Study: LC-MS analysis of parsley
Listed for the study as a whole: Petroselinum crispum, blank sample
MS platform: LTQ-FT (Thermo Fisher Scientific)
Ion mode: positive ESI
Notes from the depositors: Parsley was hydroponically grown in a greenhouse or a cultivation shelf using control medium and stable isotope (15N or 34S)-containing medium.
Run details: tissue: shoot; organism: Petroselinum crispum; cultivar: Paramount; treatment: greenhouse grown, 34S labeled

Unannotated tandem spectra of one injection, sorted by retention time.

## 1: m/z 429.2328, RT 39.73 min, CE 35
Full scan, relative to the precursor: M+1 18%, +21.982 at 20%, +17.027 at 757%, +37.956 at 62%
133.0273 (36), 146.9257 (16), 177.0577 (32), 191.0092 (26), 206.9814 (14), 221.1453 (17), 235.0680 (71), 265.0555 (13), 279.1362 (26), 295.0092 (16), 323.0408 (43), 327.3136 (16), 339.1660 (9), 341.0404 (23), 367.0905 (11), 383.1203 (37), 385.1314 (30), 411.0134 (100)

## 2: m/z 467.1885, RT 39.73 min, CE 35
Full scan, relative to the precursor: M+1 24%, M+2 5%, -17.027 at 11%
365.1761 (2), 409.3042 (100), 448.4586 (2), 449.2245 (5)

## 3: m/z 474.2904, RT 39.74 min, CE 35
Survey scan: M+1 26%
177.0669 (3), 190.9094 (2), 235.0311 (6), 278.9935 (3), 323.1419 (4), 383.1442 (3), 411.0653 (9), 429.1748 (100)

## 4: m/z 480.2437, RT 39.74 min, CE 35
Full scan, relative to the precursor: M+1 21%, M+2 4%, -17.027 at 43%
204.9272 (6), 277.0760 (7), 282.2654 (7), 282.9398 (7), 295.1045 (15), 301.0073 (11), 318.0792 (17), 334.2023 (7), 340.9913 (14), 351.0682 (10), 359.1194 (47), 390.7606 (8), 399.0442 (7), 421.2706 (7), 425.0015 (8), 436.2077 (7), 462.1999 (100), 463.1247 (7)

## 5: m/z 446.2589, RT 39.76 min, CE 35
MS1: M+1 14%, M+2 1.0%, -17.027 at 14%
412.2155 (5), 429.6641 (34), 430.3017 (100)

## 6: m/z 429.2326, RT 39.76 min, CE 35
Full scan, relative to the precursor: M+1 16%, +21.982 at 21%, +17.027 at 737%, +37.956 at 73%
132.9886 (30), 146.9461 (22), 177.0354 (33), 190.9812 (36), 207.1305 (21), 220.9519 (29), 234.9998 (67), 279.0435 (38), 295.0123 (15), 309.1290 (13), 323.0546 (59), 327.2255 (11), 339.0825 (11), 341.0829 (26), 367.0208 (15), 383.1775 (45), 385.2118 (25), 411.1330 (100)

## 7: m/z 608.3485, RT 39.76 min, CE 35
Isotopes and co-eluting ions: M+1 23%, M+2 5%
265.1058 (2), 341.2713 (3), 385.2391 (2), 429.1607 (100)

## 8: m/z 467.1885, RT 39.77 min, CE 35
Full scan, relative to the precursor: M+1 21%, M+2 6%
409.2742 (100)

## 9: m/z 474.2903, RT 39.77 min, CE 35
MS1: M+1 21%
177.0433 (2), 221.0632 (2), 235.0477 (5), 279.0442 (3), 323.1772 (5), 383.1257 (2), 411.1015 (9), 429.1982 (100)

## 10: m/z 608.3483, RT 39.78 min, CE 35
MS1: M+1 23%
309.1980 (2), 341.1782 (3), 385.2139 (2), 429.1378 (100)

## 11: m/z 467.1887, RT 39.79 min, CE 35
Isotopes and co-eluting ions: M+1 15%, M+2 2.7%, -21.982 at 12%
409.2425 (100), 410.2569 (3), 449.0080 (2)

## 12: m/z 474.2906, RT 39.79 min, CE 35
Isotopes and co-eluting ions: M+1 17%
190.9858 (2), 235.0549 (5), 279.0438 (3), 323.1670 (4), 383.1957 (3), 411.1329 (9), 429.1737 (100)

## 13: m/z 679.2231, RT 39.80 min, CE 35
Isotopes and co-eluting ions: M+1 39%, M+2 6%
202.1916 (4), 219.1584 (6), 235.1934 (3), 251.2432 (16), 279.2266 (18), 291.1408 (21), 311.1998 (100), 323.1765 (90), 341.0128 (36), 381.2319 (3), 473.0901 (5), 516.1938 (6), 537.2869 (5), 629.8004 (4), 647.6245 (3), 660.3203 (4), 661.3600 (20), 662.2465 (3)

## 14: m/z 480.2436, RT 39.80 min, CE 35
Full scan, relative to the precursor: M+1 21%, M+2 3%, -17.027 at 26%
193.1544 (10), 259.1685 (13), 283.3330 (11), 287.2950 (10), 294.9847 (43), 300.1218 (25), 300.9975 (11), 311.0452 (9), 317.2314 (9), 318.0944 (30), 341.1478 (21), 359.0139 (81), 380.2423 (44), 426.7615 (14), 444.4978 (13), 462.1787 (100), 463.1599 (18), 470.8440 (33)

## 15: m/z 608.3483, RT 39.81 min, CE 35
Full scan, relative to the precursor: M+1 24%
341.2386 (2), 385.1533 (2), 429.1216 (100)

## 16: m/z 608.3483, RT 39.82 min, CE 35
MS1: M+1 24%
386.2576 (2), 429.2226 (43), 430.2800 (100)

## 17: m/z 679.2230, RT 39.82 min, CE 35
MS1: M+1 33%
218.0185 (3), 218.9411 (4), 251.0321 (10), 258.9952 (3), 276.1097 (3), 279.2276 (7), 291.2410 (16), 309.0912 (3), 311.1689 (69), 323.1432 (100), 341.2281 (15), 429.2271 (7), 460.0488 (3), 503.2643 (4), 517.2308 (3), 555.2166 (3), 660.1363 (4), 661.2466 (17)

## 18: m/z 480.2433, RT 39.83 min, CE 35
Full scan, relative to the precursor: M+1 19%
244.0795 (9), 282.1104 (8), 294.9324 (20), 299.1578 (10), 300.0878 (18), 311.1416 (9), 318.2657 (16), 329.1209 (13), 330.8667 (8), 341.1024 (25), 359.0363 (74), 379.0972 (29), 380.2427 (100), 436.2898 (8), 444.1320 (12), 450.0375 (12), 462.2828 (82), 471.0681 (21)

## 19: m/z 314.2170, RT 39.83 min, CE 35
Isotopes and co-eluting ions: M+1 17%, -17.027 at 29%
297.0353 (100)

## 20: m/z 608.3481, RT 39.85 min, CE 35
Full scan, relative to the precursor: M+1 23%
341.1218 (3), 342.1876 (2), 429.3456 (48), 430.2062 (100)

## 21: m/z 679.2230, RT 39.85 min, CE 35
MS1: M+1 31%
217.0951 (6), 231.0816 (5), 251.1377 (12), 279.2659 (12), 291.1300 (14), 311.1192 (95), 323.1540 (100), 327.2421 (4), 340.3600 (5), 341.0518 (22), 428.9403 (4), 472.8193 (5), 547.1818 (4), 549.1640 (5), 633.9346 (4), 648.6642 (5), 660.3216 (22), 661.2471 (10)

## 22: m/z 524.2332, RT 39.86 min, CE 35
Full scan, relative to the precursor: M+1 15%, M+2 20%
151.1105 (77), 187.8536 (16), 199.1878 (14), 325.1699 (12), 339.0223 (13), 348.2715 (12), 352.2579 (13), 362.4043 (39), 370.1155 (20), 382.3204 (11), 395.3347 (20), 435.3220 (35), 487.9969 (34), 504.3613 (23), 506.2169 (100), 507.2488 (11), 507.9973 (13), 515.0239 (19)

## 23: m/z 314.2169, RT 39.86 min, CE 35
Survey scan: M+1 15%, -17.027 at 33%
297.2369 (100)

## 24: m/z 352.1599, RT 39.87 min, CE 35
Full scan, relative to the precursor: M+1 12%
164.9906 (8), 200.0202 (26), 218.0132 (13), 231.0614 (20), 240.7700 (20), 249.1548 (58), 250.2324 (24), 277.2773 (29), 282.2434 (8), 292.3442 (12), 292.9532 (15), 306.2999 (29), 309.3853 (12), 310.1205 (20), 324.2952 (31), 334.3956 (100)

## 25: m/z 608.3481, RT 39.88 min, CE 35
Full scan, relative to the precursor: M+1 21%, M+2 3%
342.2120 (2), 429.2115 (36), 430.2048 (100)

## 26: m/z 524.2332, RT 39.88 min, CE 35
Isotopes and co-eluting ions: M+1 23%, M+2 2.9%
151.0133 (79), 181.0431 (13), 195.1036 (9), 206.0376 (21), 320.0048 (13), 338.8026 (31), 344.0181 (11), 362.3110 (59), 368.1557 (17), 402.3812 (16), 413.0239 (11), 452.2692 (13), 462.8103 (19), 464.3362 (14), 488.5076 (48), 492.2698 (18), 506.2559 (100), 507.2026 (22)

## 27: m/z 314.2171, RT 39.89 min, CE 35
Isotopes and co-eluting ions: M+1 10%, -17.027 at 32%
297.1248 (100)

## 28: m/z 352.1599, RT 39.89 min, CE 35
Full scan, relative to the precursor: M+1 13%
104.9095 (13), 210.9886 (9), 221.2209 (15), 230.9792 (13), 233.1894 (13), 248.9801 (100), 259.8361 (10), 279.0831 (13), 284.1254 (16), 290.0892 (13), 306.0880 (38), 306.8011 (10), 310.1852 (9), 320.3559 (19), 321.1842 (17), 332.9514 (26), 334.1537 (32), 337.2271 (34)

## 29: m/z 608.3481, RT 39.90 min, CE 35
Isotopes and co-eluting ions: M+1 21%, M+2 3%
311.1911 (2), 429.1725 (35), 430.3074 (55), 431.1903 (100)

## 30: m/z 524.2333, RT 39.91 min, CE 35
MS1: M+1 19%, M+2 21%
151.0775 (70), 168.9846 (6), 206.0226 (38), 259.1044 (6), 314.3015 (8), 320.9506 (16), 339.1955 (19), 363.2043 (13), 368.2045 (10), 370.1599 (9), 403.2862 (10), 429.4677 (8), 438.1222 (8), 447.0475 (9), 449.7527 (14), 489.2239 (11), 492.7194 (7), 506.2838 (100)

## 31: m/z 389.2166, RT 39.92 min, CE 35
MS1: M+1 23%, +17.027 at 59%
227.2021 (32), 269.0056 (22), 275.0237 (14), 283.1339 (15), 285.1505 (10), 311.2006 (11), 320.7187 (27), 322.9934 (17), 328.9947 (37), 343.1393 (20), 345.2633 (19), 353.0094 (23), 357.3839 (17), 360.9650 (19), 362.1096 (27), 367.3630 (13), 371.1511 (100), 372.1534 (20)

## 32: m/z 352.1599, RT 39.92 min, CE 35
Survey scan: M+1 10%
105.1155 (12), 207.1015 (18), 217.9754 (11), 221.2108 (22), 247.1996 (10), 248.8890 (83), 251.1395 (12), 264.2435 (10), 265.1392 (30), 265.8910 (9), 269.1376 (16), 283.8087 (13), 307.1185 (15), 316.3634 (11), 320.0285 (15), 334.0681 (100), 335.3562 (10), 338.0164 (12)

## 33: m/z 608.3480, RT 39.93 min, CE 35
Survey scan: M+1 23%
265.9622 (2), 267.1083 (2), 343.2372 (3), 429.1652 (35), 430.2452 (46), 431.2643 (100), 592.2169 (5)

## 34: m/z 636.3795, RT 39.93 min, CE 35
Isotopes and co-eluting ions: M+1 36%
264.9973 (3), 323.0275 (2), 341.2050 (5), 385.3566 (4), 429.1929 (100), 618.2537 (5)

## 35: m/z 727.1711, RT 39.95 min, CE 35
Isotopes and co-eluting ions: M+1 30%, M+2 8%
302.0532 (2), 317.1922 (100), 359.1550 (8), 461.0061 (4), 479.1463 (53), 547.0981 (3), 564.9748 (95), 606.9903 (2), 683.4241 (3), 708.2521 (3), 709.2411 (4)

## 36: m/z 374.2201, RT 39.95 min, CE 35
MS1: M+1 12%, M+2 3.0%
152.9505 (20), 185.0300 (24), 216.8378 (14), 230.2914 (17), 250.0906 (22), 274.2412 (29), 284.1470 (24), 297.0550 (15), 303.2736 (27), 312.2783 (31), 329.0070 (76), 342.2381 (85), 346.3634 (28), 347.2824 (28), 350.9272 (100), 355.9651 (32), 357.2079 (15), 365.8424 (35)

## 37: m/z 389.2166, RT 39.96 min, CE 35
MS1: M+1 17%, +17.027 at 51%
160.8535 (10), 189.1680 (11), 221.8664 (13), 227.0668 (55), 231.0654 (18), 243.0920 (10), 267.1021 (13), 278.9466 (9), 308.3790 (16), 323.2591 (9), 328.7007 (22), 333.1587 (11), 342.7304 (8), 343.3343 (27), 344.4158 (9), 357.0710 (24), 371.1171 (100), 379.9876 (17)

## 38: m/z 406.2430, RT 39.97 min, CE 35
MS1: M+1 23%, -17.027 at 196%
125.9994 (8), 140.0397 (9), 151.0963 (14), 152.9159 (7), 242.9602 (16), 246.1742 (7), 269.1326 (11), 276.9169 (8), 334.4153 (7), 347.3855 (24), 349.1581 (38), 352.3631 (19), 356.0498 (6), 374.4444 (19), 378.4127 (15), 381.3684 (12), 388.1653 (100), 397.7376 (25)

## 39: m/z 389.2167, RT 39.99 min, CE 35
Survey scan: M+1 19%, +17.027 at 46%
205.1549 (8), 212.0936 (12), 213.1342 (10), 218.8086 (29), 227.0562 (59), 230.9737 (15), 253.1420 (14), 286.1223 (16), 321.1725 (15), 326.1590 (28), 328.2724 (10), 329.1173 (22), 335.1127 (13), 343.3931 (22), 353.4252 (8), 365.9015 (19), 371.1427 (100), 372.3005 (29)

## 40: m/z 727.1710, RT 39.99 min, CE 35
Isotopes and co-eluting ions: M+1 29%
271.2196 (7), 317.0611 (90), 318.2018 (74), 359.0728 (12), 426.0988 (6), 470.1134 (6), 478.9731 (44), 480.1223 (74), 522.1667 (6), 562.0748 (6), 565.2589 (37), 566.2221 (100), 605.1988 (6), 641.9901 (6), 683.1743 (9), 700.4587 (6), 709.0974 (15), 710.0578 (12)

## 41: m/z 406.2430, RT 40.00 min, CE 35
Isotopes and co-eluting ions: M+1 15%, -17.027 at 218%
151.1084 (43), 178.1196 (41), 220.9887 (41), 245.1557 (49), 256.9854 (24), 276.7859 (31), 284.0059 (37), 300.2603 (41), 311.3668 (29), 325.3109 (35), 328.2173 (47), 339.6672 (43), 361.1031 (79), 374.2664 (39), 388.1385 (100), 389.4029 (60), 392.4064 (29)

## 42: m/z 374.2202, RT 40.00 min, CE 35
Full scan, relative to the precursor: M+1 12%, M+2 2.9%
127.9991 (18), 176.1658 (21), 180.1693 (15), 226.9610 (19), 269.1295 (58), 278.7703 (21), 280.0941 (18), 298.2756 (23), 318.3448 (22), 330.9145 (28), 342.1232 (41), 344.2328 (48), 346.3435 (17), 347.1411 (18), 356.2373 (100), 357.3784 (24), 358.4251 (20), 364.6911 (19)

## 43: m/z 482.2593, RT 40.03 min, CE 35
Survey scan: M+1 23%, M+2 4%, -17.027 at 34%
234.9856 (6), 284.8375 (6), 302.1166 (13), 302.9069 (5), 311.2088 (10), 315.0062 (7), 320.3168 (8), 323.3212 (8), 326.7957 (9), 332.9298 (9), 341.2848 (33), 359.0362 (100), 382.3286 (7), 395.6637 (5), 438.1612 (10), 446.1999 (18), 464.1965 (77), 465.3631 (12)

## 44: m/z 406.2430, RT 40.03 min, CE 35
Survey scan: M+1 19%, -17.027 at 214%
159.7978 (15), 204.1116 (14), 208.0980 (10), 216.8551 (13), 238.0772 (11), 244.3025 (12), 245.1663 (17), 246.7349 (13), 285.2218 (16), 300.1999 (9), 316.7096 (17), 331.7325 (11), 351.0944 (17), 362.2217 (11), 373.1277 (24), 377.1864 (11), 378.0022 (17), 388.3609 (100)

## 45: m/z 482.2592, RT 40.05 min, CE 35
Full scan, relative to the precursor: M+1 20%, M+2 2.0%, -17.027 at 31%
217.1455 (9), 267.1237 (7), 284.3133 (8), 285.0596 (10), 294.7616 (8), 302.1303 (32), 322.9699 (12), 326.7088 (7), 332.7049 (14), 334.3545 (11), 341.2255 (54), 359.0389 (81), 392.6902 (7), 436.4726 (8), 446.3463 (20), 451.2296 (6), 452.4579 (7), 464.2243 (100)

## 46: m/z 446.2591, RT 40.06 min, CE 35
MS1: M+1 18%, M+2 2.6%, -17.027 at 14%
411.1117 (4), 429.1527 (100)

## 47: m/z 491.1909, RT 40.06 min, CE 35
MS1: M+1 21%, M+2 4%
160.9675 (58), 163.0531 (100), 175.1234 (17), 187.0489 (19), 217.0779 (28), 301.1638 (8), 311.1514 (80), 315.2011 (9), 323.1232 (82), 341.1568 (45), 358.9260 (8), 425.2430 (8), 437.1661 (10), 443.1388 (9), 447.3954 (8), 455.1060 (58), 472.6976 (16), 473.3033 (54)

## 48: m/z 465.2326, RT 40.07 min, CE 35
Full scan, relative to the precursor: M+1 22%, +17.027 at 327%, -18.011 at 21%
198.9822 (5), 284.9911 (9), 302.2582 (8), 303.2066 (24), 317.2690 (5), 319.2230 (8), 325.1692 (6), 332.6512 (4), 359.3290 (4), 381.2746 (8), 393.1123 (4), 395.9831 (4), 404.7209 (6), 405.3947 (6), 422.3277 (8), 429.3297 (8), 447.2757 (100), 448.3476 (7)

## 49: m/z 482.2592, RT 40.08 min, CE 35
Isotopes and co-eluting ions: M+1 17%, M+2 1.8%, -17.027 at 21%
187.0673 (11), 266.8770 (14), 295.0263 (15), 302.2221 (19), 312.0519 (10), 315.1028 (14), 316.2354 (15), 320.1898 (14), 327.0999 (10), 329.1596 (9), 332.6703 (13), 341.1292 (48), 358.9464 (73), 446.1470 (42), 447.3164 (11), 452.2560 (11), 464.1179 (100), 465.0041 (40)

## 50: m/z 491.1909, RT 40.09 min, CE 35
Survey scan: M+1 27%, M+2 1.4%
160.9943 (58), 162.9422 (95), 175.2106 (10), 178.9884 (11), 186.9888 (22), 216.9940 (28), 301.1254 (16), 311.2072 (61), 319.1294 (12), 323.1264 (100), 331.2163 (9), 341.1154 (49), 358.9198 (10), 425.2951 (14), 437.1466 (13), 443.1861 (14), 455.2340 (37), 473.1636 (60)

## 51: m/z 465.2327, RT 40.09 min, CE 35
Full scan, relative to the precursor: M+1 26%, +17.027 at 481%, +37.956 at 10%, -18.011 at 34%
267.9697 (3), 284.3315 (3), 289.1703 (3), 295.8731 (3), 302.1646 (3), 303.2180 (23), 313.2015 (4), 315.2718 (8), 319.2761 (11), 419.2504 (4), 421.3923 (10), 422.6536 (3), 429.1637 (8), 438.1496 (3), 447.2346 (100), 448.1714 (3), 449.1751 (4), 456.8261 (5)

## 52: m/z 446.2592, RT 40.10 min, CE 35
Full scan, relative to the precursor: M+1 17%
411.0847 (5), 429.1722 (100)

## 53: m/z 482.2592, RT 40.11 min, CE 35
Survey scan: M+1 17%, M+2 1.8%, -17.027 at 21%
321.1053 (3), 447.2410 (37), 465.1918 (100)

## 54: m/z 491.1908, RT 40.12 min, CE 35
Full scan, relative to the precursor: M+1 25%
161.0371 (57), 163.0381 (100), 187.0663 (25), 217.0537 (28), 301.0367 (11), 311.1674 (72), 323.1765 (82), 325.1581 (10), 329.1698 (14), 341.1937 (49), 353.2627 (12), 425.1588 (14), 443.0545 (17), 446.4852 (11), 455.1517 (67), 459.3196 (14), 472.5058 (21), 473.1942 (70)

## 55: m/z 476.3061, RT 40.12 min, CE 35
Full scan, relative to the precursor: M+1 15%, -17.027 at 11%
459.2165 (100)

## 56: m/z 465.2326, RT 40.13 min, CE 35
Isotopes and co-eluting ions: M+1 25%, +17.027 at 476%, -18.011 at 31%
165.0245 (3), 267.2774 (4), 275.0121 (6), 285.2382 (9), 295.3206 (3), 297.3215 (7), 302.7698 (26), 310.0353 (3), 315.2923 (9), 332.0545 (3), 333.2623 (6), 345.2399 (7), 381.4133 (5), 411.2106 (6), 421.4697 (4), 429.1186 (12), 447.2039 (100), 450.6628 (3)

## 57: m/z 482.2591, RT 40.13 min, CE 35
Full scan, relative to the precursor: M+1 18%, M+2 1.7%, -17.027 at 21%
321.0937 (2), 335.1136 (2), 447.1644 (37), 465.2187 (100)

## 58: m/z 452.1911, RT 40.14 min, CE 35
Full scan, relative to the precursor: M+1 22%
144.0592 (10), 252.1235 (2), 270.1241 (32), 288.1535 (100), 306.2571 (6), 393.2062 (4), 408.2957 (6)

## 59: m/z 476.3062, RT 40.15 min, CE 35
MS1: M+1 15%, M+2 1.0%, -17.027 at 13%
459.2238 (100)

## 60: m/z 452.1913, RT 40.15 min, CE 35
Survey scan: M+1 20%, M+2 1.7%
144.0830 (9), 252.1513 (3), 270.1153 (36), 288.1628 (100), 306.1618 (5), 390.3008 (3), 393.2153 (3), 408.2518 (7)

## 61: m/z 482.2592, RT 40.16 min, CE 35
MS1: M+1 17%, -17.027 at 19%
315.1622 (2), 321.1952 (3), 335.1617 (3), 447.2491 (32), 465.1783 (100)

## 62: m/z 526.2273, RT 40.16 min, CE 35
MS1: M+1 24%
169.1595 (22), 173.0386 (23), 187.0537 (50), 273.2081 (21), 321.0277 (34), 323.0023 (22), 338.9234 (59), 341.2208 (83), 351.3849 (24), 362.2510 (32), 364.3015 (56), 395.1859 (29), 437.0977 (22), 462.0682 (22), 490.0956 (60), 490.9419 (100), 508.1347 (85), 509.0078 (50)

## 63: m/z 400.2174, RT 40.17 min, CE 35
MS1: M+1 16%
196.0786 (42), 211.8940 (17), 235.2668 (36), 249.0703 (13), 254.1363 (23), 257.0528 (13), 271.2776 (33), 280.1795 (14), 324.3251 (15), 325.7308 (18), 338.0251 (15), 340.3828 (88), 355.1466 (23), 357.1102 (52), 358.9680 (14), 368.6595 (28), 382.0338 (100), 390.3452 (29)

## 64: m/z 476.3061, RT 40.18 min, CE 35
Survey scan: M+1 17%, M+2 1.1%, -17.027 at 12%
459.1746 (100)

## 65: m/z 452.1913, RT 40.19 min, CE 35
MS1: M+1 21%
144.1010 (10), 252.1349 (2), 270.1161 (32), 288.2379 (100), 306.2173 (6), 390.3145 (3), 393.2498 (3), 408.2704 (6)

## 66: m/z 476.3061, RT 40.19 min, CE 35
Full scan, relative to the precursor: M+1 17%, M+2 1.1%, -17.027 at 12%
459.8160 (46), 460.4270 (100)

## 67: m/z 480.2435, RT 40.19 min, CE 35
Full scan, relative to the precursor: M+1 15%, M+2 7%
196.8547 (9), 258.7501 (18), 266.0261 (6), 295.0933 (34), 309.9977 (8), 341.3078 (11), 348.2051 (7), 351.3443 (14), 359.1008 (9), 367.1443 (6), 379.4298 (15), 380.3811 (28), 409.0886 (7), 437.4098 (15), 444.8157 (9), 462.2524 (100), 463.1932 (38), 471.6569 (11)

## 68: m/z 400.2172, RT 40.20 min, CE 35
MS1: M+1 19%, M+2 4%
205.2018 (51), 235.2177 (20), 236.2362 (84), 245.9604 (23), 295.7158 (42), 307.0482 (20), 321.9188 (26), 329.1635 (32), 336.1661 (28), 340.1099 (19), 356.3474 (42), 357.2005 (23), 368.7574 (19), 372.2973 (47), 381.2643 (86), 382.2444 (100), 386.0268 (64), 387.2909 (43)

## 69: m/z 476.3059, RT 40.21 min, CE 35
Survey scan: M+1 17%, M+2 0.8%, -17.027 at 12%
459.4485 (15), 460.2113 (100)

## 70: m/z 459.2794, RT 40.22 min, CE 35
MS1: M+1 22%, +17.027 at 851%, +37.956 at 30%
132.9786 (69), 174.9658 (10), 177.0452 (100), 185.0543 (8), 221.1467 (38), 239.1729 (14), 264.3031 (9), 265.1135 (39), 283.1243 (17), 309.2344 (33), 327.1781 (16), 353.1171 (28), 371.2845 (69), 397.2534 (11), 415.2847 (65), 416.3664 (14), 436.8433 (41), 441.2192 (41)

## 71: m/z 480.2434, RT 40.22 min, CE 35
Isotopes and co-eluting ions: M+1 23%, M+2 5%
148.9228 (6), 283.2737 (9), 294.2326 (15), 295.0987 (18), 300.8924 (9), 318.1066 (12), 330.9953 (5), 333.2772 (8), 340.9417 (5), 367.1602 (12), 372.3480 (11), 380.2130 (17), 393.2295 (8), 436.0386 (8), 437.1866 (18), 445.3950 (7), 462.1934 (100), 463.2660 (45)

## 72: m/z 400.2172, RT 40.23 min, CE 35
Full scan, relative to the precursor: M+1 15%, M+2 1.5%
161.0139 (27), 183.1032 (17), 235.0748 (19), 237.2597 (16), 265.7285 (28), 271.0666 (51), 297.2794 (26), 298.0364 (24), 318.0652 (16), 340.2680 (41), 341.1408 (13), 342.4024 (13), 354.1357 (24), 355.3316 (18), 365.2567 (18), 381.4303 (26), 382.3010 (100), 391.2857 (43)

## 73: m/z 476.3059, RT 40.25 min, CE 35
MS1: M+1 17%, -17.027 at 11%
459.4402 (20), 460.2500 (100)

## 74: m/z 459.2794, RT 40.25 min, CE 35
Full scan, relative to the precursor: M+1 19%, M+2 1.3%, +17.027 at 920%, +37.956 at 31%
133.0106 (67), 175.0782 (12), 177.0179 (100), 219.0722 (6), 221.0258 (55), 223.2202 (8), 239.1249 (6), 264.1815 (4), 265.1164 (34), 283.1991 (20), 309.0811 (26), 327.2288 (17), 353.0544 (31), 371.2527 (53), 397.1309 (10), 401.1665 (5), 415.2097 (71), 440.9618 (31)
